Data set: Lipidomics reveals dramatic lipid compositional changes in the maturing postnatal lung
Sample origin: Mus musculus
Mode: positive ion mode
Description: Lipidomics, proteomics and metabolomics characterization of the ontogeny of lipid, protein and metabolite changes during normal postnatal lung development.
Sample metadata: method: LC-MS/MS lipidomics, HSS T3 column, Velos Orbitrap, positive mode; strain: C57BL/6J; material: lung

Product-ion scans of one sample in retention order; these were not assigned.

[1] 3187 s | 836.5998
{"mz": [183.9766,184.9393,186.0209,262.0171,651.5270,738.5388,818.5487], "relInt": [54,14,5,3,100,3,9]}

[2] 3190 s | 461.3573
{"mz": [83.0717,85.0434,113.0799,141.1115,149.0048,155.0355,167.0863,275.1998,289.0663,303.0961,307.1671,308.3065,313.3603,321.1694,387.2298,405.4576,414.3326,443.3369,444.3031], "relInt": [7,20,6,62,11,58,5,2,100,86,43,3,6,28,3,8,3,8,10]}

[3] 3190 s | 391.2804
{"mz": [71.0813,113.0778,148.9312,166.9683,261.0742,279.0992,279.7553,293.3612,373.2571,383.0507], "relInt": [18,31,100,17,20,97,3,9,3,2]}

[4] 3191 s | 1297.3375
{"mz": [294.1787,409.4717,513.1965,539.4071,580.4595,717.5078,720.5559,758.7028,759.6718,761.5531,775.6141,777.4436,814.0032,817.8583,832.7449,1018.2056,1054.4933,1114.8121,1174.9141,1237.9089,1278.8955,1280.1281], "relInt": [12,33,17,57,14,16,13,66,100,15,23,18,20,12,18,19,16,28,66,24,40,20]}

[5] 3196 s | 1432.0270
{"mz": [575.5117,576.6726,690.7476,714.3293,715.5013,716.4720,732.7369,759.6019,796.6272,857.9427], "relInt": [100,7,9,12,3,83,3,5,5,3]}

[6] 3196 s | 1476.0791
{"mz": [690.5214,691.6627,692.5616,704.8173,705.7102,706.6923,717.5004,718.5186,732.5670,756.5660,758.7236,770.8113,784.7028,785.5652,786.6376,798.6361,799.5957,874.7588,968.6613,969.7499,1293.0299,1417.1742], "relInt": [71,78,41,9,11,7,10,10,8,16,17,9,98,89,100,14,32,18,20,9,6,16]}

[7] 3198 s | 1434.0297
{"mz": [554.4561,575.4531,576.5288,577.6747,650.5458,676.5702,690.6248,702.6351,716.5381,717.5200,718.5557,720.6095,732.7629,744.5760,758.7682,772.9357,774.6075,784.7760,822.6094,1311.0508,1415.9164,1416.7712], "relInt": [37,71,61,43,100,93,18,25,43,55,44,18,25,33,68,28,11,57,13,17,15,14]}

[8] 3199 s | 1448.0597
{"mz": [690.5007,691.1008,704.7021,716.6177,758.5786,759.4941,772.5798,873.7357,941.6448,1389.1191], "relInt": [73,3,7,2,100,3,12,3,5,6]}

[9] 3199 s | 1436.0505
{"mz": [678.5772,679.3405,690.6359,691.4666,693.3533,704.6431,705.5497,706.5944,707.5091,716.5682,717.6003,718.7639,732.5880,733.5756,746.5167,747.5736,760.5949,915.4734,916.4448,930.5989,1338.8831,1390.1051], "relInt": [24,20,87,50,18,100,47,47,22,23,61,23,66,76,93,43,34,37,45,23,22,17]}

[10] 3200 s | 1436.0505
{"mz": [349.2170,575.6749,652.4205,677.5618,678.5243,690.5985,703.7924,704.6653,715.8920,716.7529,718.8823,720.5294,730.4648,732.6435,746.6497,758.6626,760.7307,873.8749,886.1858,915.5812,916.8009,1377.1904], "relInt": [17,14,12,20,36,93,20,63,17,28,27,13,37,32,100,56,16,18,17,30,44,24]}

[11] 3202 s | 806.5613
{"mz": [184.0085,623.5100,747.4716,748.4728,788.6753], "relInt": [40,21,100,3,3]}

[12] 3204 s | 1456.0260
{"mz": [313.2440,575.7141,599.6204,672.6755,716.4952,722.6858,732.6257,733.7000,735.5192,738.7299,740.0085,740.6295,741.4509,762.8364,765.7679,917.7950,919.5457,1412.9680], "relInt": [3,65,57,5,32,23,19,9,17,4,9,100,9,8,14,11,4,25]}

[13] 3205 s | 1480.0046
{"mz": [599.5643,690.5576,694.7037,720.6390,721.4866,722.5737,734.6777,735.7206,736.6300,740.5151,747.5482,748.6568,758.4879,759.5631,760.5846,772.6497,773.6851,774.5847,790.5069,943.5492,973.6913,1421.1647], "relInt": [8,28,5,51,56,57,15,21,6,6,9,5,46,100,66,10,17,12,30,15,7,9]}

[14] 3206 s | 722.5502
{"mz": [184.0071,185.0531,186.1222,359.2354,361.3980,362.2437,363.0877,364.2247,581.4055,676.5696,704.5269], "relInt": [93,28,9,35,7,78,6,100,5,3,22]}

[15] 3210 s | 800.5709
{"mz": [183.9713,414.2906,415.3199,416.2845,520.3007,522.3256,615.5889,616.5990,617.5973,659.4069,700.5083,740.5292,741.4796,742.4269,782.5718,783.6044], "relInt": [100,3,3,4,2,2,4,4,11,14,3,26,35,2,99,5]}

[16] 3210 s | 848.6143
{"mz": [183.9997,538.4202,563.9993,566.2310,605.5496,625.6052,663.6049,665.5640,692.5118,718.5168,720.6019,730.4547,745.5038,788.0214,788.6243,789.5524,790.5444,830.6400,848.6155], "relInt": [100,3,4,4,4,4,2,4,4,2,2,2,2,3,14,7,6,21,5]}

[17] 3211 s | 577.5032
{"mz": [149.0166,162.1476,163.1381,164.0857,175.1020,176.1902,177.1761,239.2690,240.1820,241.1755,245.2260,246.1419,247.1667,249.1353,263.1607,264.1933,265.1737,319.1996,320.3083,321.3376,503.5275,521.4818], "relInt": [13,12,22,13,14,11,15,54,54,20,17,23,18,11,63,100,57,48,99,56,44,23]}

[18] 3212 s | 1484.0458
{"mz": [575.6625,576.5309,577.6779,625.5764,626.5833,627.5037,691.8385,692.7112,693.6825,694.6245,716.6632,717.5061,718.6799,732.7428,764.6464,766.8276,767.4596,768.7128,778.6779,784.6008,792.7019,805.8551], "relInt": [65,41,52,76,100,68,18,24,93,19,66,98,27,19,33,26,90,51,22,34,70,27]}

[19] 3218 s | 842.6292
{"mz": [184.0601,655.6166,656.7157,657.5802,658.4876,659.4921,701.5763,782.8972,783.6643,784.6812], "relInt": [7,6,14,100,4,4,32,3,19,6]}

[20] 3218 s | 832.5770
{"mz": [184.0185,647.5133,649.6309,691.6112,772.4913,773.5276,798.5865,814.5923], "relInt": [100,3,3,2,2,11,2,22]}

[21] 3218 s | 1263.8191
{"mz": [384.1852,480.3410,613.8063,614.6510,630.5864,632.5396,640.2281,689.4450,784.6688,798.5024,800.9430,808.6558,845.5483,847.0154,954.8616,955.8456,956.8186,970.7563,972.8544,1227.7484,1245.6487,1247.2849], "relInt": [14,26,26,27,22,33,26,14,85,29,27,33,13,19,48,53,100,34,18,35,14,21]}

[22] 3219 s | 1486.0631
{"mz": [576.5513,678.3945,693.6735,694.6387,695.6604,702.4822,703.7053,704.6984,720.5227,754.6833,758.8757,766.7410,780.7175,782.7867,784.6529,790.6228,791.5963,792.6912,793.8357,965.7811,1229.7701,1426.8062], "relInt": [18,20,86,53,23,100,22,16,59,76,17,44,34,40,54,29,21,41,39,19,29,20]}

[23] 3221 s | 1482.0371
{"mz": [339.2965,575.6690,625.5734,691.6381,692.6182,706.6489,716.5131,748.6997,749.5978,761.0732,762.9259,765.0358,766.5799,767.4579,790.6698,791.5413,792.8055,804.8767,875.7883,973.6736,1341.1163,1423.2634], "relInt": [6,28,50,11,94,4,46,4,4,3,6,3,66,3,100,8,4,5,4,5,5,4]}

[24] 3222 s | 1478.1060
{"mz": [692.5626,693.6835,694.6196,720.6120,721.5297,732.5429,733.2123,734.6106,746.5897,758.5466,760.6133,772.5568,784.6774,785.6262,786.6666,903.7333,915.6835,929.6849,1419.1067], "relInt": [9,12,6,43,2,75,4,5,100,48,11,8,5,7,7,3,5,5,9]}

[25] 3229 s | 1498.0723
{"mz": [690.6196,692.6754,706.5510,707.5800,708.6596,716.6002,720.6033,721.6693,732.5536,746.6141,747.6991,766.6787,782.5526,790.5640,791.4861,792.6245,793.7457,796.6415,806.5839,808.5922,974.9176,1439.1440], "relInt": [38,29,80,100,28,90,17,21,20,18,16,57,90,42,62,99,38,17,70,77,21,18]}

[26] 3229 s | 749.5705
{"mz": [124.9993,184.0723,185.0759,186.0766,187.0802], "relInt": [7,100,33,25,3]}

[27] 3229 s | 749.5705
{"mz": [184.0000,184.9727,186.0036,187.0606,362.3025,363.2531,364.2319,365.2259,385.3062,386.2346,388.2761,389.2584,390.2161,391.2548,608.5802,625.6050,731.5092], "relInt": [100,40,31,4,6,3,46,35,15,22,6,6,8,6,5,3,21]}

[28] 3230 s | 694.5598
{"mz": [124.9991,184.0723,185.0758,186.0765], "relInt": [2,100,24,12]}

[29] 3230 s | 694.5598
{"mz": [184.0014,184.9882,185.9876,676.4651], "relInt": [100,29,14,3]}

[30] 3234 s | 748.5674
{"mz": [184.0521,185.0237,186.0342,362.2794,364.2823,385.2448,388.3005,390.3031,624.6055,730.5669], "relInt": [100,30,13,5,61,25,7,7,4,13]}
